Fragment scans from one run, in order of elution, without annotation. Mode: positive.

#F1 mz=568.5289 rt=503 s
92.0364|29
282.2690|38
284.2829|21
298.2574|39
326.2942|1000
327.2969|218
328.3079|25
344.3050|107
345.3069|30
550.5169|32
551.5264|23

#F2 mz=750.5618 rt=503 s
71.0472|33
88.0764|689
89.0809|75
226.9340|20
439.2006|120
440.2029|70
495.2621|833
496.2668|235
497.2718|26
551.3265|988
552.3288|393
553.3336|85
577.5126|58
607.3914|1000
608.3940|478
609.3967|80
610.3914|24
663.4549|768
664.4583|356
665.4556|79
666.4731|22
685.4385|39
686.4285|21
687.4470|24

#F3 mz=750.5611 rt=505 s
71.0460|34
88.0764|780
89.0807|51
439.1974|154
440.1999|32
495.2626|851
496.2656|235
497.2688|72
551.3260|1000
552.3322|326
553.3323|69
607.3897|967
608.3948|413
609.3936|138
663.4544|767
664.4579|422
665.4655|109
685.4380|88
686.4445|35
750.5601|55

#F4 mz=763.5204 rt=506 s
101.0377|1000
102.0401|39
102.0952|73
194.9805|43
226.9305|34
493.2993|40
495.2684|34
496.2599|42
551.3212|81
607.3920|130
663.4567|87
664.4547|43
760.5169|105
761.5086|47

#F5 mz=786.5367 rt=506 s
105.0363|198
122.0658|231
123.0660|63
124.0570|1000
125.0603|68
439.1980|84
495.2628|352
496.2662|114
551.3262|350
552.3302|121
607.3890|380
608.3939|171
609.3916|28
663.4537|233
664.4577|131
665.4678|37
783.1894|37

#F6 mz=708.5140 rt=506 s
137.0419|22
161.9998|20
383.1408|25
439.1975|155
495.2630|884
496.2653|273
497.2649|63
551.2542|21
551.3271|1000
552.3290|300
553.3354|51
607.3918|680
608.3945|310
609.4046|72
663.4551|489
664.4559|226
665.4626|56

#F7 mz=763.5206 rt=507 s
101.0375|1000
102.0954|97
493.2964|45
495.2620|46
551.3260|70
590.5086|63
607.3917|121
608.3916|45
663.4601|50
760.4998|148
761.5017|38

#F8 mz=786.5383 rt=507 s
105.0372|270
122.0661|459
123.0640|105
124.0570|1000
125.0569|92
158.9408|33
226.9336|36
243.9209|36
439.1983|54
495.2632|302
496.2672|133
497.2710|44
551.3273|543
552.3300|207
607.3891|453
608.3896|179
609.4032|57
663.4541|232
664.4601|170
665.4619|67
725.5430|38
783.1829|36
784.1306|40

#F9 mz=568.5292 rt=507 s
92.0370|32
158.9418|27
226.9385|23
282.2696|35
298.2608|27
310.3039|21
316.2659|23
326.2948|1000
327.2975|304
344.3026|101
550.5134|43

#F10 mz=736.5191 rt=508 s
152.0068|30
161.9947|54
183.9813|595
184.9847|25
185.9809|23
197.9988|26
224.0197|45
466.2576|44
494.2907|36
495.2742|24
551.3298|42
552.3306|24
563.4642|42
607.3892|43
607.4735|36
648.4966|41
663.4523|32
736.5192|1000

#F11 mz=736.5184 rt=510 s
152.0070|14
161.9981|27
182.0033|12
183.9813|483
184.9835|39
185.9777|33
197.9962|21
224.0177|22
226.9385|12
333.2655|18
466.2533|24
467.2583|11
494.2843|23
495.2640|24
551.3239|11
607.3962|19
607.4662|32
648.4950|11
649.4991|11
663.4493|20
664.4526|14
736.5184|1000

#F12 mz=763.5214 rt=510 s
59.0201|65
101.0377|1000
102.0412|59
194.9802|45
226.9340|43
287.1835|106
316.2237|52
317.2283|51
490.2389|49
495.2695|104
551.3331|56
607.3885|57
664.4648|88
726.5462|43
760.5072|296
761.5013|97

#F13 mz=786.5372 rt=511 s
103.0206|43
105.0364|171
106.0406|83
122.0658|259
124.0566|1000
194.9827|62
495.2633|325
496.2596|86
551.3259|485
552.3267|156
607.3919|496
608.3911|210
609.3983|69
663.4504|324
664.4552|151
665.4558|71
725.5396|50

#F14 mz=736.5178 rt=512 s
152.0042|17
161.9937|19
181.0630|16
183.9810|612
184.9839|58
185.9813|47
226.9353|21
466.2591|39
494.2872|28
512.3028|19
648.4941|17
695.5000|32
733.3699|20
736.5182|1000

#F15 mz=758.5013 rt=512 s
101.0397|96
107.9356|41
226.9317|71
287.1819|400
315.2167|171
344.1658|47
488.2448|73
489.2307|66
589.3085|57
758.4979|1000

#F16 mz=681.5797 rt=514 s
115.0554|1000
116.0397|96
116.0585|59
133.0685|106
141.0410|55
159.0524|82
237.2031|93
254.2312|81
311.2933|59
333.2783|135
351.2887|596
352.2777|379
353.2774|59
369.3033|479
370.3016|107
437.1948|62
439.1969|68
495.2577|216
496.2563|58
551.3285|163
607.3860|193
663.4490|49
679.6144|51
681.5776|414

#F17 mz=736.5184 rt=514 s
90.9418|27
158.9391|29
183.9807|508
184.9848|39
185.0537|36
224.0163|41
226.9316|64
466.2547|34
494.2854|38
512.2990|36
563.4659|39
736.5189|1000

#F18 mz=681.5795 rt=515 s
70.0255|70
115.0549|1000
116.0417|86
159.0521|47
230.0925|56
267.1071|45
271.0991|45
309.2884|55
311.2799|51
333.2797|175
351.2918|624
352.2747|302
353.2737|132
369.3043|473
370.3034|198
387.3112|54
437.1843|49
495.2640|195
551.3201|88
607.3998|69
608.4085|60
663.4592|66
681.5784|502

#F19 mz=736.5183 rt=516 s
64.9365|15
152.0049|27
161.9970|16
183.9821|444
184.9820|52
185.9730|19
224.0170|28
226.9321|34
432.9510|16
437.1877|16
466.2570|38
494.2914|41
694.9956|16
733.5117|17
736.5168|1000

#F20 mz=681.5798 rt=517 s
70.0263|120
115.0556|1000
116.0408|261
133.0686|106
159.0507|135
305.2823|72
333.2798|174
351.2908|661
352.2770|482
353.2819|105
369.3038|488
370.3052|213
371.3018|64
387.3125|110
388.3272|62
437.1865|82
495.2635|155
551.3378|94
552.3199|68
607.3892|125
678.4822|55
681.5777|488

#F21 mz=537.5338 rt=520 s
158.9387|42
226.9388|27
254.2323|21
256.2495|41
281.2795|148
282.2653|1000
283.2675|184
284.2778|39
299.2919|169
300.2964|40
535.3087|22

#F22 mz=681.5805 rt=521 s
113.0399|52
115.0554|1000
116.0401|147
133.0666|77
159.0497|105
177.0641|49
226.9356|51
333.2760|62
334.2883|86
351.2910|552
352.2751|345
353.2798|116
369.3014|577
370.3073|146
495.2608|75
551.3326|95
607.3806|83
681.5780|515

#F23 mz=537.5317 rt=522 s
90.9431|39
158.9382|100
207.9371|32
226.9357|50
256.2474|80
281.2832|159
282.2648|1000
283.2666|228
284.2775|69
299.2924|227
300.2915|25
311.2854|41
537.5368|29

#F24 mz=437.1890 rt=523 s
70.0272|50
134.9732|55
435.2165|53
435.2682|106
437.1853|1000

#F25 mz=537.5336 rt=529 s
90.9409|71
158.9373|119
226.9316|39
256.2455|85
281.2797|121
282.2647|1000
283.2681|264
284.2820|76
299.2905|140
300.2936|68
311.2842|60
537.5278|29

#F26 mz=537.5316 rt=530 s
90.9417|122
158.9379|202
200.9305|32
207.9374|29
226.9327|52
256.2487|170
281.2855|102
282.2651|1000
283.2677|172
284.2753|37
299.2929|168
300.2937|40
311.2808|130

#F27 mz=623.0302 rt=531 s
125.9632|55
209.0589|38
281.2812|46
282.2650|93
287.9331|40
289.9278|63
290.9147|41
292.9134|50
299.2902|46
309.9392|40
331.9396|41
332.9305|42
333.9338|58
351.9489|94
352.9361|59
353.9452|51
354.9304|61
373.9592|76
393.9621|254
395.9587|64
411.9850|52
413.9691|150
415.9644|182
455.9822|216
457.9782|66
475.9870|237
477.9832|284
478.9849|42
540.0040|1000
541.0093|61
558.0143|352
560.0070|40
602.0233|61
619.4268|41
623.0303|805

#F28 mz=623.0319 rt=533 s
125.9616|93
167.9794|40
226.9335|47
245.9174|47
267.9257|38
274.9167|43
282.2637|54
289.9302|63
291.9202|53
329.9485|40
331.9431|109
351.9522|142
353.9444|56
371.9641|42
391.9686|43
393.9602|158
395.9602|57
413.9695|157
415.9680|131
416.9482|39
455.9823|189
457.9799|36
475.9866|173
477.9843|347
478.9827|60
540.0039|1000
541.0039|106
558.0171|342
559.0143|36
620.4232|40
623.0326|711

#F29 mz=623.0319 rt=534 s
125.9606|60
247.9180|48
274.9159|102
282.2644|56
287.9324|51
289.9343|93
329.9464|73
331.9451|205
333.9414|63
351.9522|92
373.9584|61
391.9677|50
393.9644|206
395.9582|47
413.9713|134
415.9658|207
455.9810|266
457.9777|48
475.9916|269
477.9859|474
540.0041|1000
541.0071|82
558.0141|360
623.0317|972

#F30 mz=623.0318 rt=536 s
125.9632|60
158.9388|52
247.9152|68
289.9283|105
290.9168|85
292.9092|51
309.9408|50
331.9432|127
351.9525|81
353.9478|52
373.9611|42
391.9693|51
393.9623|236
411.9742|49
413.9693|238
415.9667|145
455.9807|197
457.9784|78
475.9869|211
477.9836|417
540.0036|1000
541.0096|66
558.0166|391
559.0191|64
623.0328|898

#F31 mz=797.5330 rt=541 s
158.9388|35
176.9683|35
194.9812|1000
195.9871|50
198.9530|84
216.9007|39
218.9013|20
226.9343|73
515.2719|41
603.5321|98
604.5292|39
625.5193|44
643.5240|21
793.5054|24
794.5016|119
795.5087|52
797.5401|131

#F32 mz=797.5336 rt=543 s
194.9812|1000
195.9856|38
198.9522|73
199.9583|22
226.9328|74
603.5354|111
604.5380|83
625.5217|49
626.5149|26
793.5028|43
794.5042|117
795.5075|60
797.5385|136

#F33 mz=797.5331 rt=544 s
158.9390|35
176.9699|29
194.9813|1000
195.9868|49
198.9531|158
226.9338|64
441.2345|25
515.2652|34
603.5349|148
604.5421|49
605.5400|24
625.5186|58
626.5188|39
793.4987|29
794.4220|27
794.5012|106
795.5067|42
797.5341|177

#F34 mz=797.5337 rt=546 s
158.9384|35
194.9811|1000
195.9823|25
198.9549|93
216.9021|20
226.9326|48
515.2690|24
603.5363|150
604.5413|56
605.5406|21
625.5157|52
626.5206|31
793.4977|32
794.4981|140
795.5109|32
797.5347|133

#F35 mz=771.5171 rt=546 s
176.9693|24
194.9807|1000
195.9858|43
226.9320|93
265.2371|30
515.2692|43
577.5137|93
578.5354|49
599.4991|30
600.4955|23
603.5372|129
604.5401|24
768.4277|23
771.5199|139

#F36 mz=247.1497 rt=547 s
65.9945|21
107.0277|87
124.0571|1000
125.0613|47
148.0608|231
165.0882|129
189.0909|35

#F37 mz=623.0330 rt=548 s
269.9213|43
287.9326|47
289.9306|65
290.9155|47
291.9229|68
331.9427|118
351.9471|111
352.9359|47
353.9443|42
393.9637|225
395.9580|41
413.9700|99
415.9656|155
455.9789|168
457.9809|61
475.9902|234
477.9848|404
540.0035|1000
541.0089|111
558.0150|299
623.0316|808

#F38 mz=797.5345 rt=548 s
176.9695|23
194.9813|1000
195.9857|35
198.9541|60
226.9333|40
603.5322|116
604.5392|69
625.5164|63
626.5189|32
793.4987|22
794.5004|117
795.5061|36
797.5338|142

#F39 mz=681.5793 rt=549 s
70.0263|104
90.9431|22
115.0553|1000
116.0406|156
133.0679|94
141.0405|29
155.9907|25
158.9420|25
159.0522|144
216.9001|25
226.9343|88
237.2035|67
252.8565|22
254.2325|34
305.2831|27
311.2795|32
333.2781|164
334.2821|38
351.2905|561
352.2795|318
353.2759|52
356.2073|41
369.3020|534
370.3044|82
371.2965|31
387.3135|64
495.4322|21
509.4560|23
587.5098|26
679.4308|26
681.5788|467

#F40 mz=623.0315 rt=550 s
289.9312|59
290.9146|47
291.9247|46
329.9472|42
331.9433|104
349.9531|40
351.9480|93
352.9380|42
353.9469|48
393.9628|242
395.9620|49
413.9701|102
415.9664|85
455.9819|207
457.9759|71
475.9886|205
477.9857|394
540.0034|1000
541.0092|85
558.0153|307
623.0316|867

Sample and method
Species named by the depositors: Skin microbe isolates
Acquired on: impact HD
Extract: SPE HLB, 100% MeOH elution
Setting: human skin isolate
Material: culture extract of skin isolate
Medium: TSB
Data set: Human Skin Microbiome Isolates
